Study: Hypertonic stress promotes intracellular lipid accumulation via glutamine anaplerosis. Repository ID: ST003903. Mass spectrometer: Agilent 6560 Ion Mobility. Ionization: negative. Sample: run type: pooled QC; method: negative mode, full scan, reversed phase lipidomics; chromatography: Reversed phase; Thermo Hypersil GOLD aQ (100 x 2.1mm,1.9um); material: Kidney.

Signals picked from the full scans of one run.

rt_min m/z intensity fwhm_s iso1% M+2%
18.95 280.9969 1.7e4 8 - -
18.95 218.9877 1.3e4 86 - -
18.95 243.1233 8.2e3 25 - -
18.97 499.0194 1.5e4 447 - -
18.97 264.9911 1.3e4 23 - -
18.97 835.0503 1.2e4 449 - -
18.97 1053.0678 9.4e3 391 - -
18.98 529.0241 1.7e4 318 - -
18.98 777.0437 1.4e4 447 - -
18.98 337.0274 1.2e4 15 - -
19.00 841.0495 1.3e4 447 - -
19.00 885.0545 1.1e4 503 - -
19.02 336.9991 1.4e4 15 - -
19.02 827.0490 1.2e4 452 - -
19.03 665.0354 1.4e4 445 - -
19.05 286.9984 1.9e4 194 - -
19.05 295.0007 1.4e4 16 - -
19.05 186.9993 1.1e4 296 - -
19.07 333.0080 1.6e4 343 - -
19.07 377.0082 1.5e4 79 - -
19.07 216.9915 1.2e4 290 - -
19.07 255.0040 1.1e4 13 - -
19.07 271.0048 9.9e3 13 - -
19.07 1039.0667 9.4e3 419 - -
19.07 1069.0691 9.4e3 400 - -
19.07 401.0390 9.3e3 15 - -
19.07 253.0090 8.7e3 10 - -
19.07 431.2275 7.6e3 13 - -
19.08 1029.0636 1.0e4 400 - -
19.08 1041.0667 9.8e3 392 - -
19.08 166.9936 8.9e3 193 - -
19.08 1185.0799 8.2e3 177 - -
19.08 202.9944 7.7e3 31 - -
19.10 449.0157 1.6e4 287 - -
19.10 266.9982 1.2e4 21 - -
19.12 236.9967 1.8e4 288 - -
19.12 501.0215 1.7e4 442 - -
19.12 421.0129 1.6e4 448 - -
19.12 699.0384 1.3e4 452 - -
19.12 973.0601 1.1e4 444 - -
